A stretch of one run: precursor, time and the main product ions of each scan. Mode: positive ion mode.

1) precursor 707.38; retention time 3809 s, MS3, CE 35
694.075 (I=100)
693.018 (I=92)
659.236 (I=71)
627.960 (I=65)
667.494 (I=62)
691.033 (I=60)
694.806 (I=57)
625.120 (I=55)
691.940 (I=48)
517.248 (I=39)
601.426 (I=33)
672.807 (I=32)
521.961 (I=29)
683.394 (I=28)
602.860 (I=28)
690.314 (I=27)
587.928 (I=25)
623.041 (I=21)
642.516 (I=21)
665.190 (I=19)
696.140 (I=18)
647.252 (I=17)
696.801 (I=15)
493.037 (I=15)
680.866 (I=14)
657.621 (I=13)
670.656 (I=13)
573.683 (I=13)

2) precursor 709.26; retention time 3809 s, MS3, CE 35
684.100 (I=100)
694.202 (I=58)
698.203 (I=56)
589.387 (I=46)
690.901 (I=46)
678.076 (I=40)
668.351 (I=25)
670.775 (I=23)
597.973 (I=20)
599.670 (I=20)
667.638 (I=19)
658.531 (I=18)
601.096 (I=16)
572.490 (I=15)
521.989 (I=12)
698.847 (I=11)
425.517 (I=10)
686.212 (I=9)
442.961 (I=8)
555.232 (I=7)
652.938 (I=7)
397.785 (I=6)
583.347 (I=6)
688.663 (I=5)
454.666 (I=5)
657.660 (I=5)
581.928 (I=4)
620.407 (I=4)

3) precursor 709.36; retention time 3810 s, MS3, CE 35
694.138 (I=100)
696.039 (I=93)
602.130 (I=76)
517.072 (I=65)
554.614 (I=62)
683.947 (I=47)
668.647 (I=21)
684.681 (I=19)
660.118 (I=19)
333.872 (I=9)
667.829 (I=8)
664.862 (I=7)

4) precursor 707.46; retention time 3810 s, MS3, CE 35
691.812 (I=100)
684.076 (I=89)
650.172 (I=35)
695.324 (I=32)
468.797 (I=32)
688.906 (I=30)
693.268 (I=29)
551.279 (I=23)
522.680 (I=23)
597.728 (I=20)
628.008 (I=20)
665.936 (I=19)
666.844 (I=19)
589.277 (I=18)
647.566 (I=16)
582.464 (I=15)
439.148 (I=13)
645.121 (I=12)
674.055 (I=11)
462.134 (I=10)
616.062 (I=10)
668.490 (I=10)
687.210 (I=10)
655.154 (I=9)
639.637 (I=9)
693.897 (I=9)
559.642 (I=9)
596.946 (I=8)

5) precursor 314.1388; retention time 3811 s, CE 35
268.058 (I=100)
296.037 (I=49)
166.135 (I=14)
120.085 (I=2)

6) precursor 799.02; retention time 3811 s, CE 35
781.459 (I=100)
788.275 (I=75)
406.083 (I=66)
785.069 (I=59)
775.563 (I=37)
713.622 (I=36)
759.220 (I=34)
587.814 (I=34)
762.441 (I=33)
783.959 (I=33)
768.756 (I=32)
778.377 (I=31)
786.660 (I=26)
550.559 (I=26)
750.665 (I=26)
667.477 (I=24)
703.359 (I=24)
639.806 (I=24)
752.661 (I=24)
701.333 (I=21)
760.139 (I=21)
746.427 (I=20)
739.426 (I=20)
643.798 (I=20)
780.593 (I=19)
789.185 (I=18)
704.590 (I=18)
767.043 (I=18)

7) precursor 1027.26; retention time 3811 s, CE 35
1008.779 (I=100)
1006.273 (I=83)
1001.500 (I=69)
962.501 (I=57)
810.566 (I=55)
923.477 (I=54)
992.413 (I=46)
1002.631 (I=44)
971.178 (I=39)
960.536 (I=34)
811.703 (I=33)
1000.365 (I=32)
985.771 (I=30)
1003.885 (I=28)
1009.473 (I=26)
946.350 (I=25)
1011.005 (I=25)
994.423 (I=22)
961.211 (I=21)
981.841 (I=20)
920.128 (I=18)
924.778 (I=18)
858.246 (I=17)
993.411 (I=17)
909.687 (I=17)
903.799 (I=17)
976.123 (I=17)
968.319 (I=15)

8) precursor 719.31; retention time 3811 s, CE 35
707.472 (I=100)
709.323 (I=71)
708.575 (I=22)
704.919 (I=20)
706.770 (I=14)
406.027 (I=13)
702.022 (I=12)
694.934 (I=10)
550.550 (I=10)
703.848 (I=10)
641.154 (I=6)
598.984 (I=6)
658.888 (I=6)
702.959 (I=6)
652.972 (I=5)
406.793 (I=5)
690.414 (I=5)
668.539 (I=5)
684.146 (I=5)
657.579 (I=5)
697.847 (I=5)
628.160 (I=4)
517.904 (I=4)
618.843 (I=4)
640.379 (I=4)
419.370 (I=4)
647.176 (I=4)
697.014 (I=3)

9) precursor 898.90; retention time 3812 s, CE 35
810.605 (I=100)
811.479 (I=60)
881.095 (I=49)
874.858 (I=36)
809.428 (I=33)
859.946 (I=30)
864.741 (I=30)
861.713 (I=27)
863.022 (I=27)
830.095 (I=25)
869.239 (I=25)
878.247 (I=25)
805.275 (I=22)
807.345 (I=20)
882.936 (I=20)
752.285 (I=19)
870.672 (I=19)
803.864 (I=18)
770.410 (I=18)
776.975 (I=17)
888.449 (I=17)
868.247 (I=16)
788.567 (I=16)
836.939 (I=14)
886.541 (I=14)
881.948 (I=14)
860.977 (I=14)
792.635 (I=13)

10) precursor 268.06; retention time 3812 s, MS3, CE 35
119.938 (I=100)
250.045 (I=6)

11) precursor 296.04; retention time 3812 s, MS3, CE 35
268.055 (I=100)
250.171 (I=11)
278.117 (I=6)
166.055 (I=3)

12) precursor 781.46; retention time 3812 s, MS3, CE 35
768.006 (I=100)
767.190 (I=76)
758.091 (I=45)
761.331 (I=40)
760.222 (I=33)
729.026 (I=23)
773.633 (I=21)
556.453 (I=6)
269.795 (I=4)

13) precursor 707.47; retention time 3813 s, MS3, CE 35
683.839 (I=100)
659.209 (I=40)
694.557 (I=34)
691.565 (I=33)
692.631 (I=25)
578.840 (I=16)
668.788 (I=16)
681.481 (I=16)
667.565 (I=15)
653.159 (I=15)
696.042 (I=15)
599.044 (I=13)
690.383 (I=12)
518.060 (I=12)
629.120 (I=10)
693.262 (I=9)
604.739 (I=9)
572.565 (I=8)
560.276 (I=8)
605.391 (I=6)
522.481 (I=6)
400.353 (I=6)
632.433 (I=5)
249.368 (I=4)
595.626 (I=4)
649.596 (I=4)
212.327 (I=4)
531.240 (I=3)

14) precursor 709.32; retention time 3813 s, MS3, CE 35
695.141 (I=100)
693.932 (I=83)
693.122 (I=73)
700.582 (I=71)
696.045 (I=57)
625.156 (I=49)
657.781 (I=45)
658.726 (I=44)
522.328 (I=38)
494.275 (I=36)
689.802 (I=35)
684.742 (I=32)
655.483 (I=29)
652.828 (I=28)
678.073 (I=25)
576.539 (I=24)
598.714 (I=24)
610.298 (I=21)
493.466 (I=20)
597.299 (I=19)
317.970 (I=15)
537.278 (I=14)
680.763 (I=13)
588.256 (I=12)
618.610 (I=10)
604.151 (I=9)
564.967 (I=8)
671.373 (I=8)

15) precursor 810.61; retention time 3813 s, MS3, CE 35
680.375 (I=100)
516.451 (I=90)
697.744 (I=85)
499.176 (I=71)
634.385 (I=48)
793.678 (I=44)
543.885 (I=42)
662.623 (I=41)
550.393 (I=41)
360.106 (I=26)
678.561 (I=24)
724.266 (I=24)
435.401 (I=18)
488.471 (I=17)
239.163 (I=16)
698.723 (I=14)
703.276 (I=12)
403.271 (I=11)
647.291 (I=11)
792.586 (I=10)
776.554 (I=9)

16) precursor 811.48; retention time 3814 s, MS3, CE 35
517.259 (I=100)
697.462 (I=69)
516.641 (I=26)
437.560 (I=25)
663.467 (I=25)
610.557 (I=23)
535.236 (I=18)
500.394 (I=16)
294.946 (I=12)
482.532 (I=12)
434.366 (I=11)
261.289 (I=5)

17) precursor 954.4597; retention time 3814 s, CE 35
710.247 (I=100)
489.266 (I=73)
466.201 (I=41)
560.313 (I=40)
936.415 (I=24)
840.585 (I=17)
808.082 (I=17)
919.134 (I=16)
921.384 (I=14)
709.369 (I=13)
890.750 (I=13)
563.020 (I=13)
704.868 (I=12)
763.336 (I=12)
811.619 (I=10)
316.269 (I=10)
916.597 (I=9)
910.766 (I=8)
825.746 (I=8)
589.009 (I=8)
935.534 (I=7)
858.227 (I=7)
392.350 (I=7)
812.598 (I=7)
933.041 (I=7)
836.838 (I=6)
788.893 (I=5)
911.461 (I=5)

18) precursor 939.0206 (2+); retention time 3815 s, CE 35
1859.570 (I=100)
889.608 (I=84)
1482.757 (I=47)
1294.828 (I=47)
583.437 (I=31)
742.008 (I=30)
1381.815 (I=29)
1152.656 (I=29)
921.615 (I=28)
908.348 (I=28)
969.542 (I=26)
917.140 (I=20)
1253.852 (I=19)
992.304 (I=19)
707.616 (I=19)
880.712 (I=18)
1848.480 (I=18)
840.024 (I=16)
1039.654 (I=14)
1276.901 (I=14)
831.072 (I=13)
791.493 (I=13)
941.439 (I=13)
1422.729 (I=12)
838.442 (I=12)
899.417 (I=11)
1581.926 (I=11)
725.510 (I=11)

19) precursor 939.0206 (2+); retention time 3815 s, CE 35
889.556 (I=100)
908.553 (I=46)
742.045 (I=30)
921.347 (I=30)
1152.511 (I=28)
1381.751 (I=28)
969.650 (I=27)
839.791 (I=27)
1294.724 (I=27)
1482.572 (I=26)
583.417 (I=23)
880.350 (I=23)
1483.207 (I=16)
1039.567 (I=16)
725.446 (I=16)
1153.473 (I=15)
682.575 (I=14)
838.622 (I=14)
840.480 (I=13)
1295.734 (I=12)
1464.807 (I=11)
831.050 (I=11)
791.565 (I=11)
909.536 (I=11)
1253.681 (I=10)
1869.552 (I=9)
1195.597 (I=9)
1581.772 (I=9)

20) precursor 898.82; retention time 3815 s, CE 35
881.134 (I=100)
810.588 (I=89)
882.462 (I=38)
835.011 (I=34)
862.246 (I=34)
868.752 (I=33)
874.667 (I=32)
811.690 (I=31)
864.622 (I=28)
863.351 (I=26)
869.625 (I=24)
830.597 (I=23)
788.411 (I=20)
751.453 (I=20)
727.872 (I=18)
870.622 (I=16)
867.588 (I=15)
821.354 (I=14)
406.116 (I=14)
819.152 (I=14)
860.116 (I=14)
809.178 (I=14)
806.443 (I=14)
887.249 (I=13)
683.128 (I=13)
865.917 (I=12)
883.280 (I=12)
724.494 (I=12)

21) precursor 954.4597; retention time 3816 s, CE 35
711.300 (I=100)
489.306 (I=91)
938.930 (I=61)
466.403 (I=49)
921.911 (I=48)
710.229 (I=47)
467.423 (I=33)
683.238 (I=31)
837.136 (I=24)
907.739 (I=20)
682.358 (I=20)
913.444 (I=19)
731.618 (I=19)
928.612 (I=19)
897.175 (I=18)
662.201 (I=17)
560.441 (I=17)
568.257 (I=16)
564.331 (I=16)
490.032 (I=16)
858.597 (I=15)
943.026 (I=14)
895.295 (I=14)
561.407 (I=13)
311.363 (I=13)
937.286 (I=12)
794.103 (I=11)
936.512 (I=11)

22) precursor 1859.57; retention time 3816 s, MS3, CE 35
1848.440 (I=100)
1813.868 (I=45)
1829.960 (I=22)
1740.170 (I=22)
1779.269 (I=17)
1839.153 (I=14)
1843.543 (I=11)
1797.704 (I=10)
1816.376 (I=9)
1847.586 (I=8)
1817.793 (I=7)
1850.768 (I=7)
1646.493 (I=7)
1836.936 (I=6)
1745.107 (I=6)
1759.996 (I=5)
1800.846 (I=5)
1778.585 (I=5)
1844.346 (I=4)
1769.754 (I=4)
1803.495 (I=4)

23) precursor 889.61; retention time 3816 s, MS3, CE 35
742.131 (I=100)
627.600 (I=77)
397.317 (I=36)
254.260 (I=29)
583.482 (I=11)

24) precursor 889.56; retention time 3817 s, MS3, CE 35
741.995 (I=100)
840.086 (I=98)
831.070 (I=49)
733.012 (I=39)
583.594 (I=36)
871.991 (I=36)
455.266 (I=27)
866.625 (I=20)
682.545 (I=20)
824.028 (I=16)
296.007 (I=6)

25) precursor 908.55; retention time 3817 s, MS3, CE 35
880.411 (I=100)
797.589 (I=55)
455.432 (I=42)
891.117 (I=40)
809.734 (I=33)
583.613 (I=30)
795.565 (I=24)
776.782 (I=19)
550.344 (I=16)
659.861 (I=15)
682.663 (I=13)
763.730 (I=9)
711.035 (I=8)
494.120 (I=8)
566.553 (I=8)
791.735 (I=7)
342.347 (I=7)
554.372 (I=6)
891.765 (I=6)

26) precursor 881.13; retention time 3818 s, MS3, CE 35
863.396 (I=100)
396.635 (I=10)
768.700 (I=9)

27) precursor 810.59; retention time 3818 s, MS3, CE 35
679.718 (I=100)
516.324 (I=47)
662.506 (I=46)
663.772 (I=40)
565.311 (I=38)
384.427 (I=36)
517.266 (I=32)
697.673 (I=30)
357.415 (I=27)
637.586 (I=23)
758.821 (I=21)
793.971 (I=21)
649.415 (I=20)
748.617 (I=15)
792.823 (I=13)
508.277 (I=12)
543.468 (I=12)
451.497 (I=11)
261.002 (I=11)
488.618 (I=11)
524.337 (I=8)
402.264 (I=8)
496.667 (I=6)

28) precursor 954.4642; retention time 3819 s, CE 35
710.411 (I=100)
489.241 (I=88)
466.169 (I=45)
560.325 (I=26)
709.790 (I=19)
563.225 (I=17)
682.121 (I=11)
891.799 (I=10)
942.385 (I=10)
938.082 (I=9)
865.083 (I=7)
395.033 (I=5)
925.304 (I=5)
935.843 (I=4)
905.426 (I=4)
886.110 (I=4)
936.575 (I=3)
889.004 (I=2)

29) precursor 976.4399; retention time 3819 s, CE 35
847.495 (I=100)
704.470 (I=21)
958.562 (I=18)
511.377 (I=14)
829.469 (I=11)
750.568 (I=9)
848.485 (I=9)
732.440 (I=8)
828.574 (I=7)
930.597 (I=6)
582.458 (I=6)
681.545 (I=5)
785.647 (I=5)
801.564 (I=5)
932.636 (I=3)
962.630 (I=2)
940.445 (I=2)

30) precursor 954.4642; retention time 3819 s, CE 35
711.304 (I=100)
489.262 (I=56)
710.254 (I=52)
466.168 (I=40)
490.251 (I=38)
467.165 (I=20)
932.422 (I=18)
563.206 (I=17)
395.266 (I=16)
816.738 (I=16)
885.208 (I=15)
560.374 (I=12)
564.141 (I=10)
561.394 (I=10)
836.747 (I=10)
659.322 (I=8)
925.632 (I=7)
869.057 (I=7)
897.984 (I=6)
928.454 (I=5)
343.352 (I=5)
682.350 (I=4)
709.574 (I=3)
356.797 (I=3)
910.938 (I=3)
907.664 (I=3)
872.376 (I=3)
757.837 (I=2)

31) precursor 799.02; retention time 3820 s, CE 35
779.070 (I=100)
784.922 (I=88)
783.456 (I=60)
405.911 (I=47)
771.134 (I=43)
769.029 (I=42)
788.399 (I=40)
781.400 (I=39)
786.743 (I=32)
738.814 (I=31)
713.506 (I=31)
767.430 (I=27)
730.489 (I=26)
745.435 (I=26)
667.788 (I=25)
746.302 (I=23)
733.343 (I=23)
777.639 (I=23)
550.480 (I=23)
710.778 (I=20)
779.828 (I=19)
734.779 (I=19)
759.901 (I=18)
587.513 (I=18)
728.208 (I=17)
754.892 (I=17)
742.836 (I=17)
639.914 (I=16)

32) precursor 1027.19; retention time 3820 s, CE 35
1006.406 (I=100)
1008.840 (I=89)
1001.550 (I=81)
990.073 (I=71)
960.845 (I=70)
962.169 (I=42)
810.495 (I=41)
956.623 (I=39)
924.817 (I=38)
952.054 (I=36)
923.831 (I=34)
923.163 (I=31)
945.545 (I=31)
987.281 (I=30)
920.075 (I=29)
1004.255 (I=28)
811.539 (I=28)
985.125 (I=28)
993.199 (I=24)
997.753 (I=24)
1007.096 (I=23)
928.484 (I=21)
971.102 (I=21)
999.511 (I=19)
925.764 (I=18)
1011.977 (I=17)
946.452 (I=17)
981.642 (I=17)

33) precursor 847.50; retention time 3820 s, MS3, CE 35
750.496 (I=100)
704.578 (I=17)
603.376 (I=8)
751.510 (I=6)
732.421 (I=6)
803.536 (I=4)
453.330 (I=3)
705.510 (I=2)
709.514 (I=2)
819.757 (I=2)

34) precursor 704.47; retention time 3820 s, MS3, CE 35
556.473 (I=100)
460.318 (I=89)
566.418 (I=61)
409.370 (I=31)
389.372 (I=27)
416.203 (I=19)
584.226 (I=18)
488.325 (I=17)
310.179 (I=10)
557.541 (I=10)
417.345 (I=9)
660.505 (I=8)
318.080 (I=5)
419.388 (I=5)
635.617 (I=5)
444.499 (I=5)
408.441 (I=4)
465.631 (I=4)
461.234 (I=3)
506.414 (I=3)
401.372 (I=3)
686.897 (I=3)
340.440 (I=2)
567.560 (I=2)
434.382 (I=2)
450.380 (I=2)

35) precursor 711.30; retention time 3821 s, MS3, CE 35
466.146 (I=100)
563.320 (I=55)
467.147 (I=55)
564.086 (I=43)
428.671 (I=23)
295.973 (I=17)
640.859 (I=16)
395.965 (I=16)
682.490 (I=14)
693.794 (I=9)
241.758 (I=7)
611.852 (I=7)
683.312 (I=6)

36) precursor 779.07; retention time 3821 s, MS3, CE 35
769.086 (I=100)
760.678 (I=61)
552.668 (I=51)
767.494 (I=34)
680.677 (I=28)
750.214 (I=16)
756.081 (I=15)
712.783 (I=14)
759.438 (I=12)
566.451 (I=12)
694.513 (I=11)
557.182 (I=11)
716.456 (I=9)
679.557 (I=8)
599.456 (I=6)
612.475 (I=6)

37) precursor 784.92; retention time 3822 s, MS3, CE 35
771.434 (I=100)
613.317 (I=54)
732.781 (I=49)
752.386 (I=40)
767.776 (I=34)
775.248 (I=26)
493.033 (I=25)
683.144 (I=21)
727.223 (I=18)
673.011 (I=14)
341.484 (I=14)
650.676 (I=13)
601.655 (I=6)
491.908 (I=6)
377.523 (I=5)

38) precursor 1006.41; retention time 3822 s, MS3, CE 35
993.220 (I=100)
796.032 (I=91)
909.667 (I=85)
868.912 (I=80)
987.011 (I=67)
994.925 (I=54)
969.064 (I=43)
609.423 (I=21)
905.762 (I=18)
422.188 (I=11)
859.429 (I=11)
924.175 (I=10)

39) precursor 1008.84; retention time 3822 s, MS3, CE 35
983.120 (I=100)
562.473 (I=61)
858.981 (I=43)
989.909 (I=32)
667.411 (I=27)
775.486 (I=26)
832.563 (I=15)
923.412 (I=13)
872.355 (I=9)
316.301 (I=5)

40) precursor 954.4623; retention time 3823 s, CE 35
710.221 (I=100)
489.301 (I=80)
466.227 (I=35)
560.418 (I=34)
931.199 (I=18)
563.186 (I=15)
936.353 (I=11)
395.189 (I=8)
659.422 (I=8)
681.963 (I=7)
938.285 (I=6)
892.483 (I=4)
890.381 (I=4)
296.182 (I=3)
927.049 (I=3)
512.332 (I=3)
561.233 (I=3)
931.954 (I=3)
682.669 (I=3)
910.569 (I=3)
726.075 (I=2)
711.304 (I=2)
934.199 (I=2)
415.150 (I=2)
553.273 (I=2)

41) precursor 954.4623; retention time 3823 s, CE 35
711.193 (I=100)
489.354 (I=61)
490.388 (I=58)
710.215 (I=57)
466.232 (I=28)
467.150 (I=22)
605.032 (I=19)
937.570 (I=17)
886.243 (I=15)
560.241 (I=14)
564.274 (I=13)
934.052 (I=12)
561.355 (I=10)
734.676 (I=10)
682.091 (I=9)
563.410 (I=9)
847.467 (I=9)
737.015 (I=8)
660.376 (I=7)
683.221 (I=7)
808.352 (I=6)
909.299 (I=6)
393.242 (I=5)
811.191 (I=5)
569.637 (I=5)
928.594 (I=5)
394.687 (I=5)
920.591 (I=4)

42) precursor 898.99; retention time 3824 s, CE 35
810.436 (I=100)
881.548 (I=60)
883.147 (I=53)
865.037 (I=44)
884.728 (I=33)
886.826 (I=33)
811.564 (I=31)
869.764 (I=27)
861.610 (I=23)
859.232 (I=22)
880.821 (I=21)
739.194 (I=21)
868.593 (I=21)
874.159 (I=21)
860.312 (I=18)
770.990 (I=18)
862.536 (I=17)
769.254 (I=16)
812.663 (I=15)
778.431 (I=14)
751.469 (I=14)
843.394 (I=13)
872.925 (I=13)
884.022 (I=13)
878.986 (I=12)
850.585 (I=12)
815.683 (I=12)
701.758 (I=11)

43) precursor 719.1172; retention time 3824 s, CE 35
709.094 (I=100)
707.464 (I=63)
696.156 (I=19)
706.767 (I=18)
550.421 (I=13)
705.648 (I=11)
704.637 (I=10)
673.032 (I=10)
406.050 (I=9)

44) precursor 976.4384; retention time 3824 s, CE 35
847.501 (I=100)
958.507 (I=23)
704.508 (I=19)
511.291 (I=16)
732.474 (I=11)
829.558 (I=11)
750.431 (I=9)
848.551 (I=7)
828.538 (I=6)
940.568 (I=5)
681.437 (I=5)
932.635 (I=4)
930.621 (I=4)
801.456 (I=4)
959.548 (I=4)
785.449 (I=3)
582.508 (I=3)
382.305 (I=3)
953.076 (I=2)
810.608 (I=2)

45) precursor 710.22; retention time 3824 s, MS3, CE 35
466.256 (I=100)
682.445 (I=67)
563.318 (I=66)
681.661 (I=62)
692.288 (I=25)
395.086 (I=17)
200.610 (I=17)
664.204 (I=16)
538.700 (I=15)
288.539 (I=14)
448.003 (I=11)
315.965 (I=11)

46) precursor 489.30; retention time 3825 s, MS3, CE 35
245.113 (I=100)
286.241 (I=3)
392.417 (I=3)

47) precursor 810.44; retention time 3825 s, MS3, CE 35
793.384 (I=100)
565.567 (I=87)
516.383 (I=79)
732.711 (I=60)
619.346 (I=58)
499.276 (I=57)
303.364 (I=53)
636.397 (I=43)
525.250 (I=40)
260.721 (I=39)
723.281 (I=38)
697.917 (I=35)
637.253 (I=29)
722.590 (I=23)
474.290 (I=23)
591.631 (I=21)
697.185 (I=17)
635.464 (I=16)
680.662 (I=14)
533.555 (I=13)
567.336 (I=12)
402.402 (I=11)
662.405 (I=9)

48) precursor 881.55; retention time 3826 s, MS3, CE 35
811.319 (I=100)
720.548 (I=42)
707.464 (I=38)
599.411 (I=27)
836.364 (I=25)
769.505 (I=19)
743.810 (I=16)
348.339 (I=11)
647.836 (I=9)
388.299 (I=9)
751.740 (I=7)

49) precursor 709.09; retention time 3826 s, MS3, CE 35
694.175 (I=100)
550.650 (I=67)
696.421 (I=64)
692.901 (I=51)
687.349 (I=46)
685.977 (I=33)
631.564 (I=33)
625.897 (I=32)
651.323 (I=31)
688.188 (I=30)
668.727 (I=29)
642.297 (I=23)
453.496 (I=19)
682.069 (I=18)
444.053 (I=16)
560.942 (I=11)
652.293 (I=11)
684.546 (I=8)
697.786 (I=6)
555.778 (I=6)
562.464 (I=4)
690.478 (I=4)
627.955 (I=3)
667.675 (I=2)
572.567 (I=2)

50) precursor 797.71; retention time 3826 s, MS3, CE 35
763.564 (I=100)
742.670 (I=81)
419.334 (I=48)
684.218 (I=46)
525.554 (I=35)
667.461 (I=20)

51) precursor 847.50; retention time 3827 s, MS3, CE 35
750.469 (I=100)
704.527 (I=19)
603.240 (I=9)
732.296 (I=6)
751.648 (I=5)
699.501 (I=3)
803.620 (I=2)
488.185 (I=2)

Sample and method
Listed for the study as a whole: food metagenome, blank sample
Acquired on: LTQ-FT (Thermo Fisher Scientific)
Sample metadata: food: Cheese (Parmesan); organism: food metagenome
Study: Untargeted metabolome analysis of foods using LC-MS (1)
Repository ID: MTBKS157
